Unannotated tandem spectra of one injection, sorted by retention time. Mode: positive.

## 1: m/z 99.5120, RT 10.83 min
88.003,383 97.006,1000 97.053,78 98.006,163

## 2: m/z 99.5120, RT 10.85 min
88.003,132 89.001,88 97.009,1000

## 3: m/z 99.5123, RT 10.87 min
87.999,208 97.008,1000 98.005,113

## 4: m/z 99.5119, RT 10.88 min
88.003,220 89.000,114 96.989,135 97.008,1000 98.004,122

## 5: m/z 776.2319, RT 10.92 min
87.044,421 167.055,397 223.063,668 225.041,393 266.996,224 285.012,271 297.076,411 299.060,874 302.192,215 355.066,1000 356.071,453 359.026,430 371.103,794 373.085,206 389.109,234 429.086,336 430.094,341 444.955,248 445.120,724 446.125,444 693.985,280 776.234,234

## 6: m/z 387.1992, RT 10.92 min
98.961,356 99.044,441 122.970,407 137.919,373 140.956,373 150.926,373 152.017,305 167.054,390 181.126,322 190.902,864 216.927,373 240.872,339 282.243,339 328.817,373 329.826,525 336.892,356 339.353,508 344.766,322 361.932,322 362.871,390 370.256,458 385.258,1000

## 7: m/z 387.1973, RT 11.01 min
80.946,129 82.944,156 90.977,66 93.069,125 171.947,90 197.847,62 219.067,86 221.138,82 221.864,70 339.299,55 339.340,66 341.203,133 341.774,51 342.769,55 343.812,137 361.789,78 362.042,55 385.207,203 385.257,289 387.199,1000

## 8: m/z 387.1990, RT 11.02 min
138.095,96 145.959,59 161.960,88 184.887,74 236.853,96 239.124,62 246.914,143 256.916,99 264.104,77 328.724,59 333.162,74 334.779,70 340.781,136 342.203,77 342.763,70 355.826,59 374.822,81 381.777,77 385.213,70 385.246,302 385.278,110 387.203,1000

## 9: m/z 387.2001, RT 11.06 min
80.946,109 115.962,84 137.138,124 184.888,213 190.904,94 216.923,109 217.042,134 220.849,119 238.913,124 264.850,94 302.830,119 326.991,94 330.827,89 339.345,213 340.759,178 341.866,119 343.208,139 343.802,208 361.828,94 367.337,99 385.256,1000 387.202,480

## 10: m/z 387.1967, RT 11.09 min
80.948,263 90.978,89 98.067,78 127.973,85 135.924,67 175.028,63 245.904,119 250.071,78 254.245,63 285.161,104 304.767,74 339.342,74 340.909,81 341.188,59 342.200,81 374.000,85 385.253,470 385.356,89 387.199,1000

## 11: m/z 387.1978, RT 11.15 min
80.945,218 82.943,74 97.066,94 132.972,57 184.884,79 188.041,57 191.108,99 210.077,51 222.856,62 236.892,62 246.905,74 310.810,57 313.232,51 341.183,159 342.193,79 342.769,74 352.810,54 355.223,74 360.270,82 375.771,74 385.260,275 387.200,1000

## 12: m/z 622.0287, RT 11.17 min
117.091,58 174.961,72 185.948,81 208.912,63 213.114,65 229.925,76 257.173,65 265.952,63 302.823,92 401.048,98 447.095,58 452.714,58 455.990,72 488.180,63 535.385,81 540.008,150 573.360,168 605.151,72 619.301,65 619.368,631 620.371,365 622.032,1000

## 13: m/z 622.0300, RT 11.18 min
80.944,110 182.895,59 184.893,156 190.902,70 246.919,68 247.927,73 266.969,62 269.934,70 294.983,57 310.696,108 318.856,62 410.910,53 418.946,59 431.203,62 448.303,57 540.015,55 573.364,64 618.396,88 619.364,720 620.370,353 620.443,88 622.028,1000

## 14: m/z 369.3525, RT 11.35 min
81.068,125 97.101,93 109.101,109 110.105,84 123.118,90 135.118,97 147.121,165 161.109,75 161.130,156 162.908,87 173.134,84 178.170,81 184.887,75 243.203,134 247.240,78 257.229,78 266.902,84 282.825,87 287.275,93 333.876,78 340.751,112 369.354,1000

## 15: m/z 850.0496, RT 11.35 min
87.043,170 117.092,167 160.109,52 173.121,53 175.133,63 184.888,55 203.119,57 233.177,70 245.937,57 251.138,68 261.189,63 284.821,52 341.965,79 374.850,53 411.938,65 503.949,63 675.972,81 729.026,58 807.875,50 808.004,1000 808.995,123 850.052,418

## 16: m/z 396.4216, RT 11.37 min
126.128,41 137.129,49 144.137,30 152.999,49 158.922,43 184.075,43 184.889,99 189.017,58 205.013,47 248.759,60 255.088,30 256.891,47 279.045,26 281.105,32 300.802,28 303.208,30 308.810,49 333.806,49 351.838,101 377.333,30 394.226,71 396.417,1000

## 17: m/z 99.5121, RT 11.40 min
88.004,418 89.004,255 97.008,1000 98.004,255

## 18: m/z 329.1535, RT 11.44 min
82.072,250 101.026,185 162.908,250 180.911,213 186.110,417 222.880,213 223.869,194 234.899,204 240.266,194 245.876,380 246.874,185 251.012,278 263.883,343 267.038,222 275.870,269 280.892,324 281.863,232 281.904,1000 282.901,315 286.964,185 302.826,194 327.247,658

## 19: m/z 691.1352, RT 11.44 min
87.049,80 131.070,78 190.900,340 196.865,80 223.065,227 224.059,98 225.042,124 285.006,93 297.079,87 298.085,111 299.063,104 300.057,116 355.068,91 357.065,162 358.072,104 371.099,184 372.104,102 373.104,140 432.092,98 526.729,100 689.438,320 691.139,1000

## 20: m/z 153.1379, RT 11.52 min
112.016,98 121.030,55 153.140,1000

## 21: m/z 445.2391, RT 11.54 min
82.946,88 87.046,82 89.056,82 111.113,64 157.095,52 164.902,61 183.027,48 208.935,52 242.849,79 245.107,73 246.843,45 267.167,58 304.983,70 341.168,58 341.200,82 399.231,76 400.703,73 409.903,64 442.103,55 443.263,151 443.334,312 445.242,1000

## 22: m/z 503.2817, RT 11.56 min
82.944,72 184.887,238 184.931,78 185.884,94 190.899,238 207.023,69 242.850,91 251.129,63 263.897,91 302.800,75 303.007,66 316.851,69 335.255,66 364.967,85 419.283,66 437.943,72 454.256,75 457.269,110 466.987,88 478.334,113 501.331,157 503.278,1000

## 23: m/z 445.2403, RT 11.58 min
80.942,73 141.040,99 184.893,102 190.891,66 242.844,56 244.797,86 278.832,99 290.041,112 316.852,76 318.994,112 342.780,66 344.783,59 350.819,89 375.741,59 399.221,195 402.986,66 403.292,73 407.172,73 409.090,83 443.287,162 443.328,383 445.243,1000

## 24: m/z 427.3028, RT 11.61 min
90.977,282 99.117,117 107.968,117 118.093,129 123.053,97 133.085,89 162.997,121 163.998,77 179.103,105 190.910,153 212.841,89 231.083,89 233.902,97 255.017,85 294.791,85 360.993,93 380.888,89 382.299,93 384.753,133 425.217,133 425.380,89 427.299,1000

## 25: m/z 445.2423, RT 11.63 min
80.948,57 82.944,60 140.955,62 184.895,76 198.879,54 219.068,73 245.074,68 261.056,57 307.137,62 332.828,60 341.188,60 342.775,54 353.800,60 379.875,54 385.264,68 399.231,147 409.922,60 419.992,54 443.190,60 443.284,95 443.331,299 445.243,1000

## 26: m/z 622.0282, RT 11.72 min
80.947,129 87.043,86 157.119,105 184.895,80 208.911,80 233.173,83 237.058,95 252.869,80 284.822,92 308.833,129 318.826,114 331.957,83 365.223,83 373.964,92 456.885,89 480.793,86 573.353,222 574.361,83 589.014,83 619.370,1000 620.377,366 622.031,834

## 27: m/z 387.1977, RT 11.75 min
80.947,148 132.986,112 143.061,86 147.005,43 184.882,72 220.852,76 223.069,86 239.149,99 251.055,95 269.083,82 284.814,86 285.809,53 324.806,56 335.947,62 342.767,62 351.176,43 367.333,62 385.057,79 385.192,56 385.255,566 385.305,158 387.199,1000

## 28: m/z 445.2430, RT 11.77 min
89.060,42 137.055,40 173.869,55 184.889,113 191.900,40 208.893,69 210.888,49 227.122,69 238.987,47 276.808,40 277.859,49 282.816,59 284.818,45 319.006,55 319.051,47 379.105,40 404.721,42 404.972,43 442.347,42 443.201,105 443.298,237 445.240,1000

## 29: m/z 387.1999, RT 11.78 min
80.946,166 132.991,61 179.027,39 184.887,54 190.881,49 218.930,39 242.947,63 284.813,83 304.976,46 324.911,54 328.274,76 333.868,41 338.835,41 341.197,141 342.810,68 349.278,51 362.821,37 364.750,39 366.924,51 384.957,73 385.248,320 387.201,1000

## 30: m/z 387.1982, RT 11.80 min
80.949,100 137.099,75 175.089,72 178.884,72 179.070,64 184.070,67 205.118,64 220.867,103 228.901,77 320.860,57 320.937,87 323.900,85 329.006,67 333.150,64 339.249,59 339.350,198 340.773,67 341.197,77 341.778,72 361.802,62 385.262,555 387.199,1000

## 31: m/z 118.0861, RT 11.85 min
78.931,34 118.085,1000

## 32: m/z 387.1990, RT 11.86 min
80.947,189 82.946,75 90.974,83 107.966,91 117.957,67 138.912,110 148.938,59 161.972,91 168.077,71 198.859,75 283.153,83 304.980,75 327.251,98 339.245,75 339.347,102 344.892,47 352.802,75 361.817,75 385.219,138 385.256,484 385.325,91 387.203,1000

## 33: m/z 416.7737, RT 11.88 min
80.946,1000 135.011,78 182.871,81 190.868,122 190.901,422 191.902,67 206.898,93 208.914,67 229.077,63 247.093,93 255.939,74 278.055,96 278.981,74 302.803,89 348.979,74 361.171,96 368.802,96 371.257,85 373.736,96 411.726,74 415.175,152 415.236,133

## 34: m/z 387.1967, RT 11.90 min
80.947,45 82.948,48 132.994,43 135.007,57 170.138,50 220.851,48 261.145,25 284.744,72 339.337,113 340.970,38 341.193,54 343.991,36 349.710,59 360.775,45 361.818,50 368.219,59 383.791,45 385.172,36 385.252,405 387.195,1000

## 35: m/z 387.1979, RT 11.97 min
80.944,40 81.069,43 82.945,40 104.952,49 163.137,43 170.016,38 171.136,47 180.866,49 184.893,60 191.907,43 216.921,42 269.019,63 282.821,42 304.776,42 328.214,42 331.776,47 339.338,62 341.198,107 385.186,62 385.252,290 385.292,190 387.197,1000

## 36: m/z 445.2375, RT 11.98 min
82.942,50 116.955,77 140.953,55 143.886,80 190.897,55 204.879,85 208.909,65 216.922,62 242.843,134 267.116,50 269.963,55 275.877,85 288.946,65 324.006,50 341.172,65 358.196,57 385.237,50 399.236,92 402.839,75 443.307,97 443.342,236 445.239,1000

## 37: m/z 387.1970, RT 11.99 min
80.947,237 115.962,44 121.030,69 184.881,78 208.910,44 220.843,39 243.074,46 246.975,32 250.138,30 316.995,34 321.312,48 328.048,55 339.296,55 341.195,48 343.771,48 350.110,60 370.882,37 378.032,41 385.203,48 385.269,315 387.197,1000

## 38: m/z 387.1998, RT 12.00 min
90.978,39 135.113,57 158.961,39 161.967,28 168.074,51 184.889,71 190.960,46 208.873,37 221.038,39 283.146,23 284.814,35 322.309,39 323.960,28 339.974,34 342.192,44 342.755,27 349.255,35 367.820,27 382.798,50 385.211,44 385.263,179 387.196,1000

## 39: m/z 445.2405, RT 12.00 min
76.939,58 90.978,55 107.962,92 118.975,66 146.916,61 216.919,103 225.090,55 245.019,45 258.224,90 284.912,47 305.178,61 312.984,58 318.132,71 343.965,82 346.777,58 352.796,66 385.792,66 398.715,66 399.233,63 400.749,50 443.335,372 445.241,1000

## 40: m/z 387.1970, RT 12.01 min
80.952,78 82.946,66 111.076,64 117.960,69 165.127,61 168.074,98 181.164,58 216.922,61 220.958,64 222.959,118 271.095,61 304.978,69 307.087,61 310.947,72 316.970,61 339.347,98 342.760,78 354.855,64 385.189,64 385.256,673 385.299,191 387.198,1000

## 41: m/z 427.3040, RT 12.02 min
87.042,96 90.975,101 143.956,65 177.112,65 181.063,80 184.886,60 190.900,75 232.090,60 243.257,62 252.876,60 258.814,83 268.011,83 288.118,60 289.054,60 321.930,57 343.869,75 373.817,70 424.457,124 425.190,91 425.231,57 425.460,132 427.302,1000

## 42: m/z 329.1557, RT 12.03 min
90.977,121 137.126,84 157.005,134 158.963,104 174.989,67 213.104,67 214.827,67 225.104,101 232.890,67 234.895,81 247.915,67 253.906,64 253.923,74 262.892,84 263.892,238 267.098,84 270.924,64 281.890,70 284.818,111 291.880,87 327.210,77 329.155,1000

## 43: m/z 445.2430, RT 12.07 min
80.948,78 90.974,35 161.018,72 162.995,48 190.904,58 202.878,41 217.076,48 220.867,39 267.132,59 278.036,48 320.967,48 342.776,48 376.319,39 398.690,59 399.240,74 400.967,45 407.053,54 420.872,39 426.826,67 443.291,104 443.332,243 445.246,1000

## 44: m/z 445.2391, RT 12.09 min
82.943,86 90.972,107 101.064,89 107.961,101 184.885,68 216.931,144 235.009,68 246.086,98 279.906,74 295.185,80 300.808,77 341.198,114 342.780,138 358.060,74 399.207,71 399.230,92 400.241,101 428.884,80 430.870,71 443.239,141 443.337,251 445.243,1000

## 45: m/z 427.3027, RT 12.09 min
161.969,50 170.959,44 190.899,80 191.016,34 191.908,59 256.869,44 258.816,61 314.100,34 316.813,34 342.773,48 348.369,38 361.813,34 362.780,50 365.193,38 379.302,42 381.826,34 385.333,50 424.453,130 425.289,122 425.419,42 425.456,132 427.306,1000

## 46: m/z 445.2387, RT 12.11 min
80.948,147 107.967,122 184.887,125 190.893,61 216.060,41 226.947,63 240.072,61 264.037,41 276.989,48 277.049,45 284.822,104 309.006,54 344.207,43 399.250,57 400.238,50 405.985,41 443.271,39 443.332,254 445.239,1000

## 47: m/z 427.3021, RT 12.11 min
80.946,56 129.054,61 133.103,88 149.049,96 191.003,59 198.860,78 231.211,61 242.851,67 256.817,64 257.097,59 258.007,53 280.081,75 281.906,61 302.972,83 330.134,53 331.195,67 369.759,67 424.286,53 424.463,96 425.313,67 425.449,139 427.307,1000

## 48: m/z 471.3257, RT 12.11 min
80.948,190 96.919,46 162.904,50 180.182,50 190.905,149 242.883,54 251.090,50 264.996,50 300.813,54 300.860,52 304.996,67 306.887,46 324.923,59 363.175,56 368.145,50 397.100,46 407.325,42 432.865,50 441.724,48 469.246,88 469.306,96 471.329,1000

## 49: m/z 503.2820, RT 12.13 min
80.947,163 82.946,44 107.966,123 165.929,65 181.857,54 184.904,56 186.960,57 213.164,61 220.856,40 317.176,59 333.968,54 365.010,50 366.072,42 367.022,44 445.225,46 457.162,50 457.277,61 458.283,80 461.042,54 501.321,63 501.362,73 503.282,1000

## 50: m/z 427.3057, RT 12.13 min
80.949,332 90.977,137 130.087,88 138.888,76 161.020,94 172.012,94 216.099,73 256.259,98 258.813,58 284.814,76 298.796,73 301.160,85 316.852,58 342.767,70 355.822,67 385.720,82 408.060,76 424.415,64 424.447,104 425.280,61 425.456,174 427.301,1000

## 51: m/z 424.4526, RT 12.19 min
80.948,78 85.018,17 90.971,17 102.086,17 138.905,17 140.046,17 190.888,22 198.869,19 215.040,17 228.228,17 254.820,54 256.819,24 258.823,33 282.824,17 297.109,17 298.982,19 312.835,17 377.330,22 390.257,20 421.174,17 422.356,30 424.450,1000

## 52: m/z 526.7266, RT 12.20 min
82.944,86 125.136,78 184.881,78 190.849,64 190.900,1000 191.902,222 208.908,104 265.246,70 282.276,83 284.821,67 300.301,75 320.973,61 343.776,61 355.938,61 358.805,61 359.140,72 440.803,86 509.422,70 524.328,307 524.531,155 524.837,195 524.883,152

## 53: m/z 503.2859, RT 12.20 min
80.948,116 82.943,172 85.098,61 134.986,72 185.009,75 185.877,55 223.104,89 229.019,66 236.879,78 294.983,97 308.912,64 336.126,55 344.182,55 357.178,66 415.243,72 416.230,58 448.936,64 455.848,80 457.282,108 501.106,66 501.330,374 503.284,1000

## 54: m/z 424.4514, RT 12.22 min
90.976,34 129.989,19 140.963,21 143.000,31 146.979,19 151.098,19 180.893,16 182.115,23 188.903,17 198.860,16 200.207,42 223.124,22 228.233,20 240.071,17 242.848,28 256.264,27 316.994,17 364.051,17 376.854,18 404.966,24 422.292,25 424.453,1000

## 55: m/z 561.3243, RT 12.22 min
75.881,41 80.947,57 107.964,42 136.957,47 164.924,41 171.138,42 184.887,59 200.955,39 204.055,51 264.845,39 282.278,85 285.117,41 311.012,49 413.290,47 457.259,41 515.334,49 521.950,62 536.842,44 559.092,46 559.377,802 559.515,516 561.319,1000

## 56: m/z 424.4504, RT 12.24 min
82.941,17 135.970,16 143.107,18 184.890,17 196.857,23 198.865,49 200.163,18 200.191,31 200.202,40 244.054,18 281.700,18 296.997,21 326.340,25 330.838,17 340.360,17 350.791,17 354.901,17 356.064,28 379.303,19 395.271,21 408.205,19 424.451,1000

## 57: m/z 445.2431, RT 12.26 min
80.944,101 90.978,51 109.103,66 179.020,66 184.889,45 206.885,53 246.082,39 283.030,45 296.861,62 329.028,43 341.032,56 348.781,51 359.030,83 369.336,45 394.038,60 397.031,62 400.249,43 401.729,62 443.250,41 443.289,88 443.327,81 445.238,1000

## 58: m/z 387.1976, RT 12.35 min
80.948,206 90.972,73 168.054,68 180.876,70 187.972,63 190.900,58 195.942,103 206.041,65 216.943,65 218.913,105 220.859,60 254.822,68 264.970,63 329.836,65 342.766,85 354.777,68 369.109,78 372.013,63 385.198,60 385.254,449 385.295,78 387.199,1000

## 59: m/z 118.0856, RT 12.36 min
94.020,76 118.086,1000

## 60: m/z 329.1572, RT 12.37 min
80.947,190 90.974,101 95.085,93 118.966,93 128.969,190 133.031,118 159.151,80 173.135,80 180.920,97 229.892,139 241.878,160 262.886,139 267.135,114 270.279,97 271.089,110 281.807,89 281.895,173 283.153,177 301.973,110 304.927,84 327.380,122 329.157,1000

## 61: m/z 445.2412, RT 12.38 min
80.947,32 82.939,46 165.013,37 169.036,32 174.014,62 180.868,46 216.919,91 218.923,53 220.794,41 231.962,45 344.755,36 353.870,34 378.908,39 385.182,37 387.198,41 397.994,50 399.228,75 401.250,57 428.361,39 443.291,64 443.335,303 445.241,1000

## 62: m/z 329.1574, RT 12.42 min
80.949,53 104.024,58 120.990,48 121.109,67 135.002,58 158.958,53 162.906,88 194.875,53 218.791,55 225.110,55 230.886,58 263.822,55 279.911,72 281.895,53 282.344,76 283.150,122 283.200,67 284.890,58 285.809,51 305.684,48 327.184,48 329.156,1000

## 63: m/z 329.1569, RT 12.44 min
80.948,206 82.943,62 137.963,71 154.961,80 162.012,123 204.177,68 220.870,77 235.168,74 235.897,102 245.871,98 248.854,77 262.897,80 265.880,77 281.897,206 283.146,354 286.837,74 286.904,77 287.125,71 288.830,108 304.906,92 308.953,80 329.156,1000

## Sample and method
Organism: Mus musculus
Acquired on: Bruker impact HD (Q-TOF)
Sample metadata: time: embryonic day 17.5
Title: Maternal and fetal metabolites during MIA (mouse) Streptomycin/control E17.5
